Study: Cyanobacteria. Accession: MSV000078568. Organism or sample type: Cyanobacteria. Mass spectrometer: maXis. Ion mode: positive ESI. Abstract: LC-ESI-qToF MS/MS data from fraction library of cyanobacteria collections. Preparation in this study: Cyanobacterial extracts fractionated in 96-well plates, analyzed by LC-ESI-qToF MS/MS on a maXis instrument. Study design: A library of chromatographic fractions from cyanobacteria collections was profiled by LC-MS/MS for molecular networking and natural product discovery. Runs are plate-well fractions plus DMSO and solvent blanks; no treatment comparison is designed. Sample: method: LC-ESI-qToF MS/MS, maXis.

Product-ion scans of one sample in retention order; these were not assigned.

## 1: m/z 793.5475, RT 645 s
mz | rel. int.
209.176 | 30
236.144 | 36
313.271 | 30
317.210 | 39
381.320 | 30
497.302 | 88
724.516 | 31
774.587 | 40
775.591 | 43
790.498 | 57
790.573 | 49
791.467 | 52
791.527 | 133
793.541 | 1000

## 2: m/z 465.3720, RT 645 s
mz | rel. int.
123.062 | 21
141.069 | 25
165.087 | 20
193.128 | 26
207.943 | 22
226.951 | 34
228.962 | 23
334.197 | 22
347.353 | 28
397.108 | 21
455.916 | 19
460.739 | 19
463.403 | 26
465.368 | 1000

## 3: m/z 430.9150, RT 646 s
mz | rel. int.
158.962 | 122
175.109 | 30
226.949 | 1000
227.949 | 31
252.874 | 52
275.174 | 31
279.206 | 34
294.946 | 64
320.869 | 38
362.920 | 54
429.313 | 47
429.368 | 65

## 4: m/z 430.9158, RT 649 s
mz | rel. int.
90.973 | 57
135.117 | 62
139.109 | 59
158.963 | 116
210.096 | 88
226.950 | 1000
294.939 | 66
311.289 | 60
320.864 | 57
362.916 | 60
428.226 | 77
428.333 | 90
429.271 | 57
429.374 | 125

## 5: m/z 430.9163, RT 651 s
mz | rel. int.
90.976 | 97
137.051 | 66
150.054 | 75
158.963 | 137
226.951 | 1000
227.946 | 127
303.187 | 72
362.923 | 133
393.350 | 72
398.352 | 68
410.754 | 95
428.229 | 66
429.345 | 68
429.371 | 112

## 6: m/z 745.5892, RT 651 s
mz | rel. int.
166.092 | 77
200.951 | 185
226.951 | 88
296.022 | 77
331.242 | 81
395.176 | 81
405.270 | 92
418.259 | 75
467.364 | 149
709.376 | 1000
710.383 | 277
742.505 | 131
743.500 | 88
745.581 | 249

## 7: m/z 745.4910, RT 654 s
mz | rel. int.
151.087 | 73
158.100 | 68
226.949 | 179
263.203 | 73
441.247 | 128
467.357 | 87
500.265 | 71
604.852 | 67
705.636 | 71
709.380 | 1000
710.378 | 149
742.209 | 68
743.550 | 97
745.486 | 479

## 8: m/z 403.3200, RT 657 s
mz | rel. int.
122.104 | 34
147.080 | 81
148.081 | 29
158.964 | 41
235.130 | 32
265.858 | 34
279.227 | 32
279.267 | 35
294.934 | 35
332.966 | 30
357.267 | 28
368.298 | 35
401.342 | 127
403.317 | 1000

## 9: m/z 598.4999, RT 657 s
mz | rel. int.
226.949 | 190
254.137 | 228
254.189 | 126
294.938 | 144
336.268 | 384
337.270 | 114
376.299 | 196
377.306 | 180
430.911 | 120
580.492 | 440
581.488 | 208
596.478 | 442
596.597 | 146
598.496 | 1000

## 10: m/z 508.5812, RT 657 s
mz | rel. int.
172.857 | 78
173.012 | 75
185.129 | 88
236.240 | 86
242.248 | 75
270.321 | 78
331.189 | 81
368.221 | 78
441.297 | 85
469.359 | 88
471.100 | 72
477.385 | 112
506.962 | 81
508.581 | 1000

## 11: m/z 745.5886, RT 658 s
mz | rel. int.
201.161 | 80
203.091 | 86
226.951 | 139
243.179 | 81
372.237 | 87
467.366 | 99
468.369 | 105
550.369 | 78
567.378 | 83
693.339 | 146
709.380 | 1000
710.381 | 212
742.548 | 119
745.590 | 166

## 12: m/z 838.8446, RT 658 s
mz | rel. int.
188.089 | 80
226.949 | 1000
359.232 | 98
362.926 | 88
423.304 | 80
430.909 | 194
486.142 | 83
566.893 | 311
581.362 | 80
611.462 | 96
634.869 | 286
637.831 | 80
702.855 | 141
790.452 | 83

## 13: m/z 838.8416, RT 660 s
mz | rel. int.
158.961 | 206
226.951 | 1000
362.921 | 150
388.263 | 104
430.908 | 212
483.342 | 100
566.887 | 263
571.152 | 115
634.872 | 153
702.865 | 111
788.098 | 102
817.572 | 115
834.627 | 102
836.573 | 159

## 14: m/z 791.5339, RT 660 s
mz | rel. int.
226.951 | 392
313.266 | 188
334.343 | 140
352.244 | 197
441.298 | 142
442.331 | 145
453.256 | 145
474.373 | 151
497.306 | 261
582.471 | 163
710.375 | 147
774.589 | 376
789.510 | 197
791.524 | 1000

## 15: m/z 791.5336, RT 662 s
mz | rel. int.
144.111 | 118
185.156 | 140
236.150 | 167
456.373 | 192
498.317 | 167
503.288 | 127
759.588 | 140
774.572 | 140
774.608 | 216
776.622 | 122
787.578 | 127
789.496 | 140
789.574 | 149
791.526 | 1000

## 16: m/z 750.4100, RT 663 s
mz | rel. int.
158.964 | 59
162.110 | 76
405.343 | 71
481.385 | 59
693.348 | 83
709.381 | 1000
710.382 | 411
710.620 | 58
711.382 | 616
712.381 | 258
713.379 | 88
729.683 | 58
746.848 | 62
748.576 | 66

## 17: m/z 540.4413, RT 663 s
mz | rel. int.
177.096 | 129
191.181 | 104
194.113 | 327
441.299 | 117
442.309 | 155
469.357 | 90
473.383 | 92
495.390 | 96
502.516 | 92
521.499 | 98
537.458 | 90
537.603 | 161
538.361 | 90
540.442 | 1000

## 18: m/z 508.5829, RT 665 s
mz | rel. int.
147.128 | 125
216.916 | 93
227.175 | 89
256.262 | 89
284.339 | 99
339.095 | 93
413.272 | 101
441.304 | 196
442.296 | 91
451.805 | 101
467.352 | 127
471.099 | 93
505.363 | 97
508.582 | 1000

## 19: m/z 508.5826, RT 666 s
mz | rel. int.
118.125 | 81
226.951 | 61
306.896 | 81
395.738 | 61
441.291 | 139
465.370 | 90
505.379 | 75
505.452 | 63
506.335 | 96
506.395 | 83
506.460 | 69
506.563 | 96
506.835 | 83
508.580 | 1000

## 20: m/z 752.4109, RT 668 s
mz | rel. int.
226.949 | 271
257.196 | 97
458.374 | 115
562.415 | 175
693.353 | 168
709.380 | 1000
710.385 | 493
711.378 | 956
712.381 | 299
713.391 | 143
749.507 | 103
750.404 | 123
750.500 | 116
750.586 | 171

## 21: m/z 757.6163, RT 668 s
mz | rel. int.
161.097 | 97
221.119 | 115
226.949 | 346
251.208 | 101
253.101 | 101
281.169 | 111
364.928 | 99
521.303 | 107
627.389 | 123
713.493 | 109
754.549 | 109
754.609 | 111
755.615 | 135
757.615 | 1000

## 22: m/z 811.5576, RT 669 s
mz | rel. int.
146.115 | 88
226.948 | 186
301.093 | 149
362.922 | 71
377.263 | 111
385.182 | 70
457.198 | 69
497.310 | 127
543.311 | 71
612.375 | 74
702.925 | 82
809.534 | 177
809.611 | 112
811.554 | 1000

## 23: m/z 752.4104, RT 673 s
mz | rel. int.
100.112 | 164
130.071 | 123
164.113 | 144
226.947 | 175
464.294 | 118
561.412 | 155
620.371 | 121
693.337 | 121
709.378 | 963
710.385 | 799
711.376 | 1000
712.382 | 483
748.505 | 116
750.547 | 210

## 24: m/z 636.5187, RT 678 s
mz | rel. int.
158.962 | 141
226.949 | 389
294.934 | 110
362.922 | 316
430.910 | 270
431.922 | 113
569.369 | 93
603.569 | 83
633.422 | 121
633.466 | 109
634.424 | 107
634.471 | 163
634.516 | 90
636.518 | 1000

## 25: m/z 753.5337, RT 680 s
mz | rel. int.
226.951 | 476
435.335 | 367
709.379 | 994
710.382 | 868
711.386 | 1000
712.372 | 355
713.391 | 434
737.609 | 337
749.509 | 325
750.504 | 614
750.562 | 560
751.527 | 621
751.589 | 349
753.537 | 837

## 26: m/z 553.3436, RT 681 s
mz | rel. int.
226.953 | 31
441.216 | 56
497.278 | 1000
497.389 | 30
498.281 | 236
499.281 | 38
550.480 | 32
550.548 | 33
550.627 | 172
551.366 | 171
551.498 | 73
551.627 | 74

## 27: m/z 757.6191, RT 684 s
mz | rel. int.
146.118 | 45
226.947 | 49
375.145 | 47
392.208 | 43
501.345 | 45
590.099 | 46
624.852 | 55
672.516 | 62
754.581 | 71
754.616 | 73
755.510 | 54
755.581 | 59
755.685 | 68
757.619 | 1000

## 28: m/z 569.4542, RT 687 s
mz | rel. int.
158.961 | 284
208.202 | 186
226.949 | 910
294.933 | 217
362.923 | 617
430.913 | 473
431.913 | 117
548.534 | 230
566.363 | 125
566.577 | 104
566.615 | 143
567.442 | 163
567.490 | 239
569.451 | 1000

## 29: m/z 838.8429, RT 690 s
mz | rel. int.
226.949 | 1000
240.059 | 105
294.938 | 118
362.930 | 225
519.286 | 111
566.892 | 149
567.982 | 122
573.269 | 127
702.851 | 439
704.397 | 125
722.547 | 116
767.566 | 136
770.845 | 192
773.520 | 109

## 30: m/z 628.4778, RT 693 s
mz | rel. int.
184.899 | 121
234.225 | 107
239.155 | 117
332.211 | 144
339.276 | 117
347.218 | 115
529.379 | 113
583.521 | 111
625.439 | 128
625.535 | 1000
625.639 | 144
626.536 | 498
626.646 | 155
628.477 | 241
